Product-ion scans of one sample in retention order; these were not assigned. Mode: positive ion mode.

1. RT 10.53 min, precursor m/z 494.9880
494.988 / 100
191.992 / 72
223.963 / 36
306.013 / 34
263.027 / 15
493.327 / 15
151.132 / 14
265.145 / 14
435.985 / 14
338.755 / 13

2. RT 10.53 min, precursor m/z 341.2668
341.265 / 100
339.324 / 13
302.970 / 12
119.083 / 11
195.954 / 11
339.191 / 10
240.276 / 10
320.124 / 10
280.175 / 9
105.001 / 8

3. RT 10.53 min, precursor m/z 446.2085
446.204 / 100
344.175 / 34
328.143 / 33
414.178 / 32
372.165 / 32
343.129 / 27
314.131 / 26
251.117 / 23
345.169 / 22
357.144 / 22

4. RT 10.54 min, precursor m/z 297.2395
297.239 / 100
204.082 / 20
157.066 / 17
140.948 / 16
226.142 / 16
172.116 / 15
147.115 / 15
256.161 / 15
151.110 / 14
282.277 / 14

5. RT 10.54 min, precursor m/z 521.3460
521.342 / 100
327.232 / 16
242.989 / 12
391.213 / 9
112.053 / 9
320.260 / 9
104.105 / 9
140.151 / 8
419.937 / 8
303.122 / 8

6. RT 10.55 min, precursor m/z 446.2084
446.204 / 100
414.180 / 40
426.825 / 27
342.123 / 23
428.204 / 21
327.225 / 21
431.185 / 20
416.158 / 20
327.138 / 19
282.147 / 17

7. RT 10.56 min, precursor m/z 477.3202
477.315 / 100
475.320 / 24
173.079 / 18
311.875 / 11
447.227 / 10
460.292 / 10
116.049 / 9
287.228 / 8
475.779 / 8
234.877 / 8

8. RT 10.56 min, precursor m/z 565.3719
565.369 / 100
422.834 / 17
301.710 / 16
491.817 / 15
540.676 / 15
544.305 / 15
341.210 / 15
236.059 / 15
348.970 / 15
426.829 / 14

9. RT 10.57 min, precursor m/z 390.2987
390.297 / 100
358.024 / 23
301.696 / 14
309.965 / 13
347.269 / 12
241.057 / 12
339.000 / 11
300.205 / 11
340.005 / 11
365.150 / 11

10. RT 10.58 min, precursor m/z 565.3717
565.369 / 100
523.329 / 13
231.113 / 12
218.072 / 11
372.189 / 11
262.252 / 11
186.083 / 11
331.175 / 11
266.261 / 10
188.969 / 10

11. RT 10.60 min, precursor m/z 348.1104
348.108 / 100
309.205 / 20
228.085 / 16
172.117 / 15
140.995 / 9
123.011 / 9
185.083 / 9
181.986 / 8
303.229 / 8
345.720 / 8

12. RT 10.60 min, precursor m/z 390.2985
390.297 / 100
375.255 / 13
175.111 / 11
343.208 / 11
88.025 / 11
100.968 / 11
181.100 / 11
233.057 / 11
159.955 / 11
309.951 / 11

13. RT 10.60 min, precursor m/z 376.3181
376.317 / 100
309.200 / 30
335.691 / 13
303.108 / 11
291.979 / 11
317.209 / 11
172.117 / 10
337.210 / 10
353.157 / 10
133.098 / 10

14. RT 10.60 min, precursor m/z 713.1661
388.046 / 100
390.044 / 61
356.024 / 27
389.050 / 23
713.161 / 18
172.115 / 17
208.076 / 17
204.085 / 13
390.294 / 12
128.147 / 12

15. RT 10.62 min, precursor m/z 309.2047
309.203 / 100
250.067 / 16
106.072 / 15
289.241 / 15
132.882 / 14
307.205 / 14
271.095 / 14
181.030 / 13
193.989 / 13
240.045 / 13

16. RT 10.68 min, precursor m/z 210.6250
188.133 / 100
170.120 / 51
179.130 / 47
197.137 / 30
178.109 / 30
170.091 / 28
124.108 / 27
157.111 / 26
188.849 / 26
178.796 / 25

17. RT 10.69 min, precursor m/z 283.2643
283.265 / 100
181.097 / 17
157.096 / 16
162.099 / 14
247.230 / 13
143.076 / 13
175.105 / 13
223.028 / 12
201.131 / 11
181.167 / 11

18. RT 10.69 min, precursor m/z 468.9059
468.903 / 100
338.236 / 27
319.262 / 26
319.765 / 13
282.277 / 12
356.244 / 11
328.270 / 9
326.236 / 8
328.770 / 7
308.222 / 6

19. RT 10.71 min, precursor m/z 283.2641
283.263 / 100
223.204 / 10
182.108 / 10
157.103 / 9
171.113 / 9
195.114 / 8
167.995 / 8
105.957 / 8
153.130 / 8
186.127 / 8

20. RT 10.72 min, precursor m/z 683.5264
338.236 / 100
683.524 / 82
356.247 / 77
384.242 / 60
326.234 / 38
637.515 / 34
357.254 / 25
339.244 / 21
385.240 / 20
374.264 / 20

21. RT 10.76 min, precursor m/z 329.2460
327.227 / 100
329.245 / 49
147.081 / 11
320.274 / 11
281.258 / 9
248.957 / 9
236.128 / 9
316.036 / 8
327.342 / 8
253.239 / 8

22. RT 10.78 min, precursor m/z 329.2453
327.229 / 100
329.244 / 75
286.303 / 11
229.199 / 9
237.222 / 9
147.112 / 9
307.207 / 7
327.163 / 7
249.082 / 7
313.042 / 7

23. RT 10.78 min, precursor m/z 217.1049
217.104 / 100
128.988 / 11
132.997 / 10
174.992 / 10
154.963 / 10
188.021 / 10
131.003 / 9
99.980 / 9
183.017 / 9
180.891 / 8

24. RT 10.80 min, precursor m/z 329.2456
329.244 / 100
327.226 / 68
287.315 / 7
201.156 / 6
282.280 / 6
320.676 / 6
142.134 / 6
295.184 / 6
135.115 / 6
308.184 / 6

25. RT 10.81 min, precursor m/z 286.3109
286.310 / 100
173.136 / 22
167.987 / 12
119.083 / 12
284.292 / 10
246.148 / 9
146.110 / 9
135.117 / 8
175.145 / 8
198.220 / 8

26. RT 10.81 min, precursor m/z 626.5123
327.229 / 100
329.244 / 88
322.270 / 56
623.028 / 35
323.273 / 32
325.213 / 25
624.029 / 21
328.232 / 14
326.218 / 12
330.250 / 11

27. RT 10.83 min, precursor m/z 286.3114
286.309 / 100
269.229 / 23
147.120 / 10
145.098 / 10
112.123 / 7
203.185 / 7
268.304 / 7
161.136 / 7
271.239 / 7
121.104 / 7

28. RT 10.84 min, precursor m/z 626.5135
329.244 / 100
327.228 / 87
623.027 / 57
322.270 / 47
325.211 / 22
624.040 / 20
323.275 / 19
328.234 / 15
245.937 / 11
324.272 / 11

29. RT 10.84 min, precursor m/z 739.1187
172.115 / 100
739.113 / 89
401.025 / 50
403.017 / 36
116.051 / 21
402.019 / 13
419.032 / 11
404.027 / 10
173.116 / 9
421.036 / 8

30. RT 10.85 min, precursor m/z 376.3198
376.317 / 100
180.014 / 6
317.183 / 5
213.983 / 5
333.213 / 5
260.175 / 5
208.898 / 5
158.093 / 5
172.116 / 5
249.130 / 5

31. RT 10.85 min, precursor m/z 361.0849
172.114 / 100
361.084 / 57
116.054 / 29
173.122 / 26
321.183 / 23
322.274 / 23
322.697 / 18
342.166 / 16
160.981 / 15
278.286 / 14

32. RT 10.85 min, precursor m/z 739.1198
172.115 / 100
739.118 / 50
401.023 / 41
116.052 / 25
173.119 / 15
402.029 / 12
403.026 / 11
421.029 / 7
404.019 / 6
174.110 / 5

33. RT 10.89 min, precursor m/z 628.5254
327.228 / 100
322.271 / 54
329.243 / 50
328.233 / 24
457.968 / 15
625.423 / 15
361.093 / 14
378.954 / 14
571.202 / 14
329.195 / 13

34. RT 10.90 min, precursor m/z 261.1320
261.131 / 100
226.118 / 14
176.108 / 14
229.100 / 14
111.080 / 14
203.140 / 13
155.077 / 13
178.956 / 13
137.053 / 12
150.968 / 12

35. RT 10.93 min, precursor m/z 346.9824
179.995 / 100
184.074 / 45
136.019 / 44
250.246 / 34
346.981 / 21
181.992 / 21
180.995 / 17
137.028 / 15
215.181 / 15
177.983 / 14

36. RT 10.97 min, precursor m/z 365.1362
365.135 / 100
325.215 / 23
363.128 / 22
327.222 / 19
363.284 / 18
180.958 / 18
308.185 / 15
90.983 / 14
355.210 / 14
212.101 / 14

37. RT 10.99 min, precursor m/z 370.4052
370.403 / 100
327.229 / 39
329.246 / 20
184.205 / 18
330.248 / 15
179.182 / 15
356.182 / 15
271.248 / 14
241.270 / 13
108.090 / 12

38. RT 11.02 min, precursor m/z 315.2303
315.228 / 100
169.106 / 11
149.058 / 9
202.950 / 9
229.163 / 9
235.146 / 8
148.118 / 8
138.966 / 8
189.974 / 8
265.245 / 8

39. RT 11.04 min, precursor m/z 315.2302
315.229 / 100
125.099 / 16
313.210 / 16
203.125 / 16
167.137 / 15
288.159 / 15
300.978 / 14
313.321 / 14
313.268 / 14
93.067 / 13

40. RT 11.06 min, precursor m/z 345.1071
345.106 / 100
156.137 / 26
343.223 / 23
184.072 / 17
163.076 / 16
124.996 / 15
157.143 / 14
250.259 / 14
180.001 / 11
262.078 / 9

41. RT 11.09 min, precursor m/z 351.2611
351.259 / 100
309.221 / 18
349.193 / 15
329.247 / 13
310.225 / 12
132.988 / 11
156.140 / 11
109.100 / 10
194.006 / 10
309.201 / 10

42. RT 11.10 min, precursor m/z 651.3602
345.106 / 100
346.107 / 36
156.137 / 26
347.102 / 17
330.248 / 16
327.227 / 12
329.245 / 12
328.233 / 10
649.439 / 9
503.283 / 6

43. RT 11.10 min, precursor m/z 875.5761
345.105 / 100
511.158 / 21
135.004 / 19
553.456 / 19
687.847 / 17
478.926 / 17
871.481 / 17
504.959 / 16
346.112 / 16
785.721 / 16

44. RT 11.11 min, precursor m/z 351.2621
351.260 / 100
309.220 / 30
247.950 / 16
349.188 / 16
313.211 / 15
323.670 / 14
265.265 / 14
223.141 / 13
332.665 / 13
156.142 / 13

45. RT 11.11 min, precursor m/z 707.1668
156.134 / 100
564.544 / 60
563.537 / 49
184.072 / 43
345.101 / 42
206.775 / 39
705.583 / 39
704.556 / 39
616.175 / 38
562.535 / 37

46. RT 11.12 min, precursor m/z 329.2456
327.225 / 100
329.245 / 81
271.249 / 17
253.201 / 17
283.137 / 14
156.136 / 13
187.138 / 13
125.988 / 13
183.074 / 13
157.136 / 12

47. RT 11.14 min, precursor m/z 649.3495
345.105 / 100
346.110 / 33
329.246 / 30
347.105 / 24
327.232 / 19
156.140 / 15
647.421 / 10
347.165 / 10
407.273 / 10
647.559 / 10

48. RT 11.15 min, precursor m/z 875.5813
345.106 / 100
346.110 / 27
156.138 / 16
694.513 / 13
263.133 / 12
430.959 / 11
347.115 / 11
569.247 / 11
278.904 / 11
357.215 / 11

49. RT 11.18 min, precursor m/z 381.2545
381.255 / 100
369.016 / 12
364.269 / 11
317.190 / 11
323.176 / 10
108.078 / 10
264.268 / 10
93.068 / 9
177.166 / 9
311.295 / 9

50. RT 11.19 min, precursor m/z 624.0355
622.030 / 100
540.004 / 15
477.984 / 8
558.015 / 4
475.993 / 4
455.985 / 4
393.970 / 3
457.979 / 3

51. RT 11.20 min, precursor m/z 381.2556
381.253 / 100
379.281 / 12
173.139 / 8
355.210 / 8
379.227 / 8
356.227 / 8
179.971 / 7
212.977 / 7
282.117 / 7
333.217 / 7

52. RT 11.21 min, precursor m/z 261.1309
261.129 / 100
216.087 / 11
222.194 / 11
105.074 / 8
259.286 / 8
159.133 / 8
259.084 / 8
219.173 / 7
201.108 / 7
147.117 / 6

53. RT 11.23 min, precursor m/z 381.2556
381.254 / 100
172.116 / 15
325.208 / 15
328.240 / 13
360.008 / 12
379.299 / 12
189.010 / 12
175.148 / 11
373.261 / 11
128.149 / 10

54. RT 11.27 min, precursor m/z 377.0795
377.079 / 100
365.264 / 5
116.055 / 5
290.203 / 5
257.179 / 5
285.174 / 5
165.164 / 5
313.208 / 5
352.925 / 5
156.142 / 4

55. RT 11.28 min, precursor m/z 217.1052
217.105 / 100
174.996 / 14
212.118 / 10
147.052 / 8
133.098 / 7
193.197 / 7
97.988 / 6
169.101 / 6
207.050 / 6
127.930 / 5

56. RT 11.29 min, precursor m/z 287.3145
287.313 / 100
285.220 / 47
235.109 / 37
239.955 / 27
121.947 / 27
268.301 / 27
271.246 / 26
161.094 / 26
157.106 / 25
215.181 / 25

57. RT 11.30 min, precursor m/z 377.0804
377.078 / 100
375.306 / 2
374.306 / 1
331.247 / 1
189.103 / 1
206.892 / 1
220.105 / 1
369.017 / 1
203.134 / 1
246.923 / 1

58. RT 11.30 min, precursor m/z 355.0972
156.138 / 100
355.095 / 38
157.141 / 8
336.297 / 6
100.079 / 5
214.079 / 5
322.082 / 5
237.968 / 5
115.077 / 5
349.311 / 5

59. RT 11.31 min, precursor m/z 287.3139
287.313 / 100
159.115 / 59
203.143 / 57
238.140 / 51
109.102 / 51
135.085 / 49
161.093 / 47
231.201 / 43
268.298 / 43
269.234 / 43

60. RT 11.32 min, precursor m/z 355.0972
156.138 / 100
355.095 / 29
157.141 / 9
333.315 / 9
319.128 / 7
322.139 / 7
143.088 / 6
270.925 / 6
160.124 / 6
146.108 / 6

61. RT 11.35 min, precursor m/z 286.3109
286.309 / 100
105.070 / 39
269.228 / 34
245.131 / 18
157.096 / 15
271.236 / 13
156.087 / 13
175.148 / 13
204.148 / 13
248.248 / 13

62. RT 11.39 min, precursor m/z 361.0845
172.114 / 100
116.053 / 22
173.118 / 10
361.080 / 7
210.082 / 6
167.995 / 6
254.256 / 6
150.131 / 6
287.255 / 6
191.172 / 6

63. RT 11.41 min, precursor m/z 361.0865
172.115 / 100
116.052 / 23
173.118 / 14
361.084 / 11
174.111 / 4
117.056 / 3

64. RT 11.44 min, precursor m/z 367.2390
367.239 / 100
365.132 / 11
119.087 / 9
172.113 / 8
116.052 / 7
221.113 / 5
205.196 / 5
174.109 / 5
327.228 / 5
231.216 / 5

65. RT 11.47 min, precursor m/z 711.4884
367.238 / 100
368.241 / 27
172.115 / 18
369.237 / 11
375.103 / 8
711.488 / 7
156.139 / 5
377.057 / 5
174.115 / 5
370.239 / 5

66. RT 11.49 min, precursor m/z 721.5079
721.505 / 100
367.241 / 31
184.072 / 22
384.218 / 13
484.084 / 10
381.239 / 10
705.359 / 10
496.857 / 9
541.472 / 9
121.098 / 9

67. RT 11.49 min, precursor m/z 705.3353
367.239 / 100
184.073 / 35
563.535 / 23
368.239 / 22
172.115 / 18
156.137 / 15
561.521 / 14
417.285 / 13
363.079 / 11
369.237 / 9

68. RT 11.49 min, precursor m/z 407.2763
367.238 / 100
184.073 / 79
407.272 / 79
264.266 / 66
368.241 / 44
193.048 / 24
398.358 / 23
341.074 / 23
254.076 / 22
374.758 / 22

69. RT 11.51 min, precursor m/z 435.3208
435.318 / 100
433.191 / 14
417.315 / 13
413.810 / 11
392.268 / 9
180.108 / 9
264.928 / 9
325.190 / 9
283.288 / 9
347.158 / 9

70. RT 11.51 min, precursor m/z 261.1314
261.132 / 100
259.210 / 17
166.081 / 11
172.093 / 11
223.112 / 10
173.133 / 10
241.162 / 10
222.173 / 9
235.097 / 9
244.919 / 9

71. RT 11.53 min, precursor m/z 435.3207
435.318 / 100
427.158 / 17
331.175 / 16
419.053 / 15
200.155 / 15
339.220 / 15
355.153 / 14
423.817 / 13
282.282 / 13
325.194 / 13

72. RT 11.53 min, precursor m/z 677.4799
677.481 / 100
153.049 / 9
374.301 / 9
224.049 / 9
361.086 / 8
390.292 / 8
616.170 / 8
353.269 / 8
172.110 / 7
363.293 / 7

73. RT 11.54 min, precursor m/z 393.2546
393.252 / 100
331.179 / 21
121.098 / 13
184.068 / 13
228.152 / 13
109.098 / 12
371.970 / 12
360.730 / 12
390.756 / 12
350.250 / 12

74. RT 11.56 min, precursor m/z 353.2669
353.267 / 100
335.295 / 19
295.274 / 15
298.181 / 15
264.271 / 14
109.101 / 14
154.995 / 14
251.195 / 13
168.868 / 12
289.292 / 12

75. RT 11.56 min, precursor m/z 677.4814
677.480 / 100
535.495 / 32
184.076 / 23
337.101 / 19
280.028 / 17
346.294 / 15
618.014 / 15
200.947 / 15
393.260 / 15
606.506 / 14

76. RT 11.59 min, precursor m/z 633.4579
633.451 / 100
353.261 / 12
374.296 / 10
329.250 / 10
459.213 / 7
311.228 / 7
313.190 / 6
232.896 / 6
323.251 / 6
598.874 / 6

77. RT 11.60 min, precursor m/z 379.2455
379.245 / 100
308.188 / 11
311.188 / 11
149.014 / 10
168.989 / 9
376.266 / 9
361.713 / 8
142.983 / 8
212.141 / 8
377.402 / 8

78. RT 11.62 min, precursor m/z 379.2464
379.246 / 100
339.222 / 8
239.872 / 8
322.279 / 8
273.075 / 8
306.144 / 7
260.049 / 6
299.261 / 6
113.020 / 6
133.098 / 6

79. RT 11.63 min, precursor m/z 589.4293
589.426 / 100
304.259 / 17
159.113 / 12
426.311 / 9
384.136 / 8
234.950 / 8
305.180 / 7
368.199 / 7
319.936 / 7
444.369 / 7

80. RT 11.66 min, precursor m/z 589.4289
589.424 / 100
331.265 / 12
315.003 / 11
283.204 / 10
333.199 / 10
107.085 / 10
167.003 / 10
303.223 / 10
510.326 / 10
544.900 / 9

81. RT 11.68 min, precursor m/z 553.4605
553.456 / 100
473.004 / 9
164.013 / 9
486.346 / 8
511.536 / 8
146.062 / 8
397.866 / 8
344.969 / 8
519.212 / 8
191.101 / 7

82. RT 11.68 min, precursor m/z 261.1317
261.129 / 100
259.205 / 19
243.212 / 7
189.996 / 6
98.988 / 6
207.099 / 6
259.087 / 6
185.966 / 6
236.151 / 5
244.179 / 5

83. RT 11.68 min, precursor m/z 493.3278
491.312 / 100
493.328 / 87
288.914 / 29
435.187 / 22
453.244 / 22
341.356 / 19
135.001 / 18
229.097 / 18
369.353 / 18
405.804 / 18

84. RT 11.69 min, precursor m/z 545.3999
545.399 / 100
543.368 / 10
543.279 / 9
153.135 / 9
543.323 / 9
527.220 / 9
287.194 / 9
332.781 / 9
150.133 / 8
390.237 / 8

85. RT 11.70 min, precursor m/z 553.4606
553.457 / 100
381.752 / 11
551.325 / 10
317.303 / 10
293.262 / 9
509.378 / 9
273.150 / 9
107.050 / 8
357.283 / 8
163.147 / 8

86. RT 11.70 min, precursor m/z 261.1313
261.129 / 100
259.205 / 17
259.241 / 10
207.132 / 10
143.991 / 8
222.174 / 7
223.135 / 7
221.154 / 7
198.974 / 7
203.142 / 7

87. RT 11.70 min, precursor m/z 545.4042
545.400 / 100
503.207 / 14
302.059 / 10
477.334 / 10
461.817 / 9
543.878 / 9
227.178 / 9
507.353 / 9
187.143 / 9
406.956 / 9

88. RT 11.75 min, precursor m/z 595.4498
309.219 / 100
327.229 / 32
310.219 / 24
595.452 / 10
350.246 / 6
328.233 / 6
593.507 / 5
311.224 / 5
391.173 / 4
507.346 / 4

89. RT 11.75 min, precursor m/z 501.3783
501.378 / 100
499.386 / 12
462.361 / 11
213.084 / 10
184.074 / 10
499.308 / 9
459.344 / 9
498.357 / 9
200.165 / 9
487.115 / 9

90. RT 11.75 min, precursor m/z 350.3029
309.219 / 100
310.220 / 22
327.230 / 17
350.304 / 13
328.232 / 5
311.228 / 4
324.727 / 3

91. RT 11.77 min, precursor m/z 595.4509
309.218 / 100
310.217 / 39
327.226 / 34
579.509 / 11
198.183 / 10
226.180 / 10
328.227 / 10
169.090 / 9
301.164 / 9
155.144 / 8

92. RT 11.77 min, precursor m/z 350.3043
309.218 / 100
310.223 / 28
327.228 / 18
350.304 / 13
329.237 / 6
348.258 / 5
307.194 / 5
311.232 / 5
344.190 / 4
196.127 / 4

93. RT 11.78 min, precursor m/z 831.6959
184.073 / 100
831.691 / 39
828.704 / 15
185.079 / 14
606.657 / 9
827.702 / 9
539.403 / 9
423.370 / 8
829.723 / 8
393.302 / 8

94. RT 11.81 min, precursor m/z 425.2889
425.287 / 100
423.278 / 23
423.372 / 23
137.132 / 19
369.351 / 19
396.263 / 15
161.134 / 14
121.100 / 13
386.284 / 13
133.103 / 13

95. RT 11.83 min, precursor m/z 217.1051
217.103 / 100
205.141 / 14
192.910 / 8
160.096 / 7
192.998 / 7
197.009 / 7
192.962 / 7

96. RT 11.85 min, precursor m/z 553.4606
553.458 / 100
551.315 / 5
466.358 / 4
528.820 / 4
141.055 / 4
317.201 / 4
467.127 / 4
258.226 / 4
181.044 / 4
511.136 / 4

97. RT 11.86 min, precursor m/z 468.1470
468.142 / 100
466.533 / 45
105.071 / 25
364.073 / 20
337.270 / 19
453.293 / 18
103.055 / 17
452.372 / 17
465.284 / 16
466.444 / 16

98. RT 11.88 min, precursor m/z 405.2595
337.272 / 100
338.275 / 30
337.205 / 11
381.204 / 9
134.999 / 9
274.103 / 9
183.122 / 8
225.165 / 8
303.223 / 8
246.148 / 7

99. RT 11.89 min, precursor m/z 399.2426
399.242 / 100
339.220 / 15
172.114 / 10
337.209 / 9
381.235 / 9
223.103 / 7
323.237 / 6
191.095 / 6
357.229 / 6
153.049 / 6

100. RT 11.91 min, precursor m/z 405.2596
337.271 / 100
338.275 / 26
387.242 / 11
167.008 / 9
362.073 / 9
311.084 / 9
236.059 / 8
157.104 / 8
340.941 / 8
171.120 / 8

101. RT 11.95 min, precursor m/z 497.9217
340.778 / 100
341.281 / 36
366.270 / 23
350.291 / 20
331.770 / 20
341.782 / 19
384.279 / 16
348.307 / 15
334.263 / 14
495.339 / 13

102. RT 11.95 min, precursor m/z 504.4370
504.434 / 100
347.295 / 66
366.271 / 48
347.800 / 35
340.775 / 28
349.781 / 26
191.179 / 21
341.782 / 19
310.307 / 18
341.275 / 17

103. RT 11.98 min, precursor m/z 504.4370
504.435 / 100
366.261 / 44
347.791 / 42
347.295 / 33
349.785 / 33
356.291 / 27
340.778 / 25
384.278 / 22
342.280 / 16
487.321 / 16

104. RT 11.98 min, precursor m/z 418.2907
350.301 / 100
351.303 / 25
370.210 / 9
214.044 / 6
350.360 / 6
131.085 / 6
357.231 / 6
372.254 / 6
370.264 / 5
416.297 / 5

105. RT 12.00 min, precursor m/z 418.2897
350.303 / 100
351.306 / 43
374.273 / 13
131.085 / 12
149.065 / 11
233.157 / 11
186.129 / 10
125.001 / 10
215.020 / 10
398.291 / 10

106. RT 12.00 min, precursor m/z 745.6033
350.302 / 100
417.276 / 97
418.280 / 75
184.074 / 36
419.294 / 31
328.313 / 29
351.309 / 24
415.284 / 22
172.115 / 20
419.289 / 16

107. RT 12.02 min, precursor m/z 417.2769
417.274 / 100
350.304 / 46
351.305 / 13
276.268 / 9
178.174 / 8
369.209 / 8
342.173 / 7
148.116 / 7
190.156 / 7
195.125 / 7

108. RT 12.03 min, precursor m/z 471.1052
471.106 / 100
172.114 / 44
116.053 / 23
337.266 / 23
468.152 / 19
469.368 / 17
469.318 / 17
216.040 / 17
200.964 / 15
449.401 / 15

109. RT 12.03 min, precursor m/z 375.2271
206.084 / 100
204.087 / 92
205.091 / 39
172.114 / 13
207.086 / 11
128.144 / 9
173.120 / 8
116.053 / 7
174.109 / 5
150.020 / 5

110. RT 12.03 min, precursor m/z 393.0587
172.114 / 100
393.054 / 70
116.053 / 20
188.967 / 14
204.087 / 13
173.117 / 10
174.110 / 5
350.302 / 5
205.090 / 4
189.967 / 4

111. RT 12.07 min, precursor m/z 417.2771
417.274 / 100
397.334 / 6
215.184 / 6
357.230 / 6
350.894 / 5
401.331 / 5
149.023 / 5
192.054 / 5
213.881 / 5
150.140 / 5

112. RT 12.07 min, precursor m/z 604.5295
604.527 / 100
323.255 / 25
602.456 / 15
227.026 / 13
282.279 / 12
339.238 / 12
150.128 / 12
601.473 / 11
283.258 / 10
326.066 / 10

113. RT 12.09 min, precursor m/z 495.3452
495.343 / 100
493.328 / 58
243.296 / 9
400.092 / 7
474.560 / 7
136.109 / 6
390.064 / 6
427.212 / 6
477.332 / 6
323.248 / 6

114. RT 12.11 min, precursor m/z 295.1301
295.129 / 100
265.251 / 26
177.044 / 20
205.079 / 20
150.021 / 17
163.035 / 17
121.101 / 16
158.961 / 13
139.057 / 12
247.241 / 12

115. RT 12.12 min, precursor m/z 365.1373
365.140 / 100
309.216 / 21
363.280 / 20
326.239 / 17
109.098 / 15
105.074 / 15
282.097 / 15
194.023 / 15
175.140 / 14
327.226 / 14

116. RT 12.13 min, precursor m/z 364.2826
364.280 / 100
174.107 / 17
172.113 / 16
156.138 / 11
116.052 / 9
173.115 / 9
362.319 / 8
118.044 / 6
134.108 / 6
117.052 / 6

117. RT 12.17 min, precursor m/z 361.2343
172.115 / 100
156.138 / 42
116.053 / 12
232.080 / 9
173.119 / 8
234.079 / 5
226.953 / 5
117.059 / 5
118.056 / 4
228.179 / 4

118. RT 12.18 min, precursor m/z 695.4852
383.216 / 100
172.115 / 43
384.219 / 19
335.254 / 18
116.053 / 12
385.213 / 9
173.118 / 6
336.258 / 4

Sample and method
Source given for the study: mixed oral bacterial isolates
MS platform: maXis
Material: biofilm extract
Dataset: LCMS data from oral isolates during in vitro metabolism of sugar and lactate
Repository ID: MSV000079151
